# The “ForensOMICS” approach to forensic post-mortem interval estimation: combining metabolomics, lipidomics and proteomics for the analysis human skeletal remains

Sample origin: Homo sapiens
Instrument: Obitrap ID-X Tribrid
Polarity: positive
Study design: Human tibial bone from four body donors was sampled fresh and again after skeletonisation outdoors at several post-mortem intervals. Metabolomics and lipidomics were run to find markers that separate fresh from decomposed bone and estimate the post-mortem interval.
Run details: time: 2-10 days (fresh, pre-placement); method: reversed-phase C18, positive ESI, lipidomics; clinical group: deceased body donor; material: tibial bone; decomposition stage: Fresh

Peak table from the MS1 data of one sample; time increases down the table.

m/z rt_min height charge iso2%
513.3877 3.98 1.5e6 - -
670.5613 3.98 1.4e6 - -
534.0530 3.98 1.1e6 - -
771.0518 3.98 1.1e6 - -
920.6867 3.98 1.0e6 - -
868.6864 3.98 9.8e5 1 -
518.3762 3.98 9.1e5 - -
923.6371 3.98 9.0e5 1 -
669.5495 3.98 8.7e5 - -
554.0600 3.98 8.6e5 - -
675.5166 3.98 8.2e5 1 -
866.6711 3.98 8.0e5 1 -
519.3776 3.98 7.8e5 - -
878.6402 3.98 7.2e5 - -
865.5957 3.98 7.0e5 2 -
994.7532 3.98 6.8e5 - -
744.5931 3.98 6.7e5 1 -
621.3937 3.98 6.6e5 - -
775.4850 3.98 6.5e5 2 -
682.5262 3.99 2.5e6 1 -
640.5365 3.99 2.3e6 - -
508.4578 3.99 1.6e6 1 -
563.0691 3.99 1.6e6 - -
1168.8497 3.99 1.6e6 1 23
1080.7973 3.99 1.3e6 1 -
687.4810 3.99 1.2e6 - -
592.4202 3.99 1.2e6 - -
964.7131 3.99 1.1e6 - -
950.7277 3.99 1.0e6 1 -
682.9997 3.99 9.9e5 - -
882.6658 3.99 8.6e5 - -
1184.8452 3.99 8.4e5 - -
1125.8271 3.99 8.1e5 1 -
645.4964 3.99 7.9e5 - -
824.6237 3.99 7.4e5 - -
513.4169 3.99 7.4e5 - -
489.3138 3.99 6.9e5 - -
534.3711 4.01 1.3e6 1 -
641.5398 4.02 9.4e5 - -
800.5615 4.09 8.3e5 - -
557.9153 4.10 1.6e6 - -
422.3849 4.10 7.3e5 - -
596.5098 4.15 1.8e6 1 -
396.3480 4.15 1.6e6 - -
579.4266 4.21 3.4e6 - -
535.4006 4.21 2.9e6 1 -
799.5591 4.21 2.8e6 2 -
792.5639 4.21 2.2e6 - -
566.4994 4.21 1.9e6 1 -
879.6118 4.21 1.8e6 2 -
533.7184 4.21 1.7e6 - -
548.7284 4.21 1.7e6 3 -
790.5889 4.21 1.4e6 1 -
778.5477 4.21 1.3e6 - -
505.8920 4.21 1.3e6 - -
858.6018 4.21 1.2e6 - -
659.5137 4.21 1.0e6 - -
519.0432 4.21 9.9e5 - -
753.4721 4.21 9.8e5 - -
483.4095 4.21 9.7e5 - -
452.3956 4.21 9.6e5 - -
636.7807 4.21 9.6e5 - -
622.1051 4.21 9.5e5 - -
598.0859 4.21 8.9e5 3 -
537.6772 4.21 8.6e5 - -
793.0650 4.21 8.5e5 - -
378.3590 4.21 8.2e5 - -
540.4476 4.21 7.7e5 - -
757.0360 4.21 7.6e5 - -
408.3695 4.21 7.3e5 - -
626.5360 4.21 7.1e5 - -
645.4977 4.21 7.1e5 - -
558.4168 4.21 6.8e5 - -
709.9474 4.21 6.8e5 - -
910.1245 4.21 6.7e5 - -
593.0888 4.21 6.5e5 - -
1124.8247 4.22 1.5e6 1 19
1168.8508 4.22 1.3e6 1 28
776.5772 4.22 1.3e6 - -
607.4302 4.22 1.1e6 - -
1052.7671 4.22 1.1e6 - -
1008.7397 4.22 1.1e6 - -
993.7484 4.22 1.1e6 - -
1037.7756 4.22 1.1e6 - -
774.5643 4.22 9.6e5 - -
923.6386 4.22 9.4e5 2 -
866.0982 4.22 9.3e5 - -
905.6954 4.22 8.5e5 - -
861.6693 4.22 7.6e5 - -
728.5896 4.22 7.5e5 - -
615.4875 4.22 7.5e5 - -
483.8792 4.28 6.9e5 - -
552.4841 4.29 1.8e6 1 -
673.5291 4.29 6.8e5 1 -
844.0852 4.30 1.0e6 - -
624.5420 4.30 1.0e6 - -
924.1405 4.30 9.0e5 - -
557.4436 4.30 6.9e5 - -
570.4577 4.38 3.5e6 1 -
614.4841 4.38 3.4e6 1 -
